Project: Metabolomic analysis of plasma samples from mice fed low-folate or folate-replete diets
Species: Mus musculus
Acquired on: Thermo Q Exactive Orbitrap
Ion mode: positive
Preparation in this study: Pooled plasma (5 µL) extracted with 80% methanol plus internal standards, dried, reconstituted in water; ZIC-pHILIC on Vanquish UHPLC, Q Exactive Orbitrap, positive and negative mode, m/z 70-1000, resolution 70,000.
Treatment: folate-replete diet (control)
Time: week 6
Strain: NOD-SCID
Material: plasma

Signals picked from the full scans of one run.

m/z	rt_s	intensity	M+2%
245.161	403	1.1e5	-
212.897	403	1.0e5	-
171.109	403	8.8e4	-
331.002	403	8.6e4	-
204.087	404	4.5e5	-
276.196	404	4.0e5	-
878.771	404	3.9e5	-
187.108	404	1.3e5	-
342.118	404	8.9e4	-
266.075	405	1.1e6	-
211.069	405	6.9e5	-
244.079	405	4.7e5	-
245.096	405	3.7e5	-
828.644	405	2.9e5	-
456.183	405	1.7e5	-
318.191	405	1.7e5	-
168.066	405	1.3e5	-
192.888	405	8.8e4	-
239.139	406	7.3e5	-
150.113	406	4.3e5	-
257.149	406	3.0e5	-
753.090	406	3.0e5	-
129.066	406	2.1e5	-
303.155	406	1.7e5	-
176.092	406	1.6e5	-
143.082	406	1.5e5	-
182.067	406	1.5e5	-
173.117	406	1.2e5	-
757.555	406	1.2e5	-
90.066	406	1.1e5	-
119.016	407	7.2e5	-
90.091	407	6.7e5	-
166.086	407	5.2e5	-
228.134	407	2.9e5	-
212.081	407	2.8e5	-
813.682	407	1.8e5	-
86.951	407	1.3e5	-
204.134	409	5.5e5	-
877.602	409	3.6e5	-
322.187	409	2.7e5	-
152.082	409	2.7e5	-
310.130	409	2.3e5	-
840.733	409	2.1e5	-
315.166	409	2.1e5	-
322.847	409	1.9e5	-
161.092	409	1.5e5	-
256.129	409	1.4e5	-
190.107	409	1.4e5	-
136.043	409	1.4e5	-
406.208	409	1.1e5	-
87.063	409	8.5e4	-
843.070	410	2.6e5	-
134.081	410	2.5e5	-
229.155	410	2.3e5	-
730.369	410	1.8e5	-
113.107	410	1.7e5	-
261.121	410	1.5e5	-
170.970	410	1.4e5	-
240.142	410	1.3e5	-
198.087	411	1.0e6	-
286.076	411	9.7e5	-
877.769	411	9.7e5	-
305.134	411	9.4e5	-
354.156	411	6.6e5	-
291.031	411	6.4e5	-
359.112	411	3.4e5	-
84.396	411	2.6e5	-
804.550	411	2.5e5	-
353.160	411	1.8e5	-
217.068	411	1.6e5	-
227.064	411	1.5e5	-
364.053	411	1.4e5	-
838.627	411	1.4e5	-
251.139	411	1.3e5	-
734.378	411	1.3e5	-
134.060	411	1.3e5	-
84.620	411	1.2e5	-
224.113	411	1.1e5	-
241.998	411	1.0e5	-
740.389	411	9.7e4	-
120.066	411	8.8e4	-
212.087	412	6.7e5	-
140.048	412	3.3e5	-
186.160	412	1.8e5	-
369.008	412	1.7e5	-
733.556	412	1.4e5	-
190.050	412	1.4e5	-
90.065	412	1.2e5	-
705.580	412	8.3e4	-
114.055	413	7.1e5	-
280.139	413	5.6e5	-
285.079	413	3.1e5	-
193.095	413	1.8e5	-
157.084	413	1.8e5	-
774.903	413	1.5e5	-
615.729	413	1.5e5	-
265.035	413	1.4e5	-
744.554	413	1.3e5	-
165.088	413	1.2e5	-
136.037	413	1.1e5	-
163.075	413	1.0e5	-
188.092	413	9.3e4	-
205.118	413	9.3e4	-
84.508	414	2.4e5	-
828.142	414	2.0e5	-
878.937	414	1.8e5	-
125.107	414	1.6e5	-
290.035	414	1.5e5	-
234.072	414	1.4e5	-
391.960	414	1.3e5	-
133.086	414	1.0e5	-
220.069	414	9.3e4	-
198.112	414	9.2e4	-
194.118	416	4.0e5	-
218.114	416	2.7e5	-
209.056	416	2.3e5	-
188.128	416	2.2e5	-
614.180	416	2.2e5	-
319.136	416	1.4e5	-
734.713	416	1.2e5	-
90.066	416	1.2e5	-
447.346	416	1.0e5	-
180.077	416	1.0e5	-
201.087	417	4.9e5	-
729.368	417	3.8e5	-
240.096	417	3.4e5	-
212.175	417	2.3e5	-
125.000	417	2.1e5	-
615.327	417	1.8e5	-
302.121	417	1.7e5	-
168.077	417	1.4e5	-
157.097	417	1.0e5	-
740.358	417	8.1e4	-
187.058	418	1.0e6	-
74.024	418	3.9e5	-
159.076	418	3.0e5	-
774.653	418	2.7e5	-
405.199	418	2.4e5	-
874.131	418	1.2e5	-
871.561	419	2.4e5	-
245.077	419	2.3e5	-
182.102	419	2.3e5	-
128.954	419	1.8e5	-
188.103	419	1.3e5	-
165.076	419	1.3e5	-
208.154	419	1.1e5	-
212.112	419	1.1e5	-
212.128	419	1.1e5	-
84.620	419	1.0e5	-
871.275	420	8.8e5	-
835.016	420	2.1e5	-
774.403	420	2.0e5	-
192.123	420	1.3e5	-
627.534	420	1.0e5	-
232.118	420	9.5e4	-
116.115	420	9.4e4	-
136.076	420	8.6e4	-
396.916	422	1.1e5	-
868.554	422	1.0e5	-
99.055	422	1.0e5	-
217.155	423	7.3e5	-
111.055	423	3.5e5	-
135.108	423	2.4e5	-
146.081	423	1.4e5	-
980.905	423	1.1e5	-
219.196	423	9.7e4	-
166.072	424	7.7e5	-
844.836	424	1.6e5	-
87.510	424	1.4e5	-
180.102	424	1.1e5	-
213.113	424	8.5e4	-
769.408	425	8.4e5	-
762.116	425	1.9e5	-
740.391	425	1.7e5	-
740.796	425	1.4e5	-
273.048	425	1.3e5	-
768.656	426	8.9e5	-
129.102	426	4.9e5	-
876.551	426	1.3e5	-
341.174	426	1.2e5	-
854.841	427	4.8e5	-
84.081	427	4.4e5	-
84.508	427	2.6e5	-
761.990	427	2.5e5	-
866.772	427	1.9e5	-
135.143	427	1.6e5	-
86.951	427	1.4e5	-
421.200	427	1.3e5	-
115.075	427	1.2e5	-
84.620	427	1.1e5	-
420.331	427	7.7e4	-
170.096	429	5.6e5	-
257.074	429	4.8e5	-
262.091	429	3.3e5	-
317.111	429	1.7e5	-
184.108	429	1.6e5	-
733.556	429	1.1e5	-
178.107	430	4.4e5	-
118.053	430	3.5e5	-
84.396	430	2.4e5	-
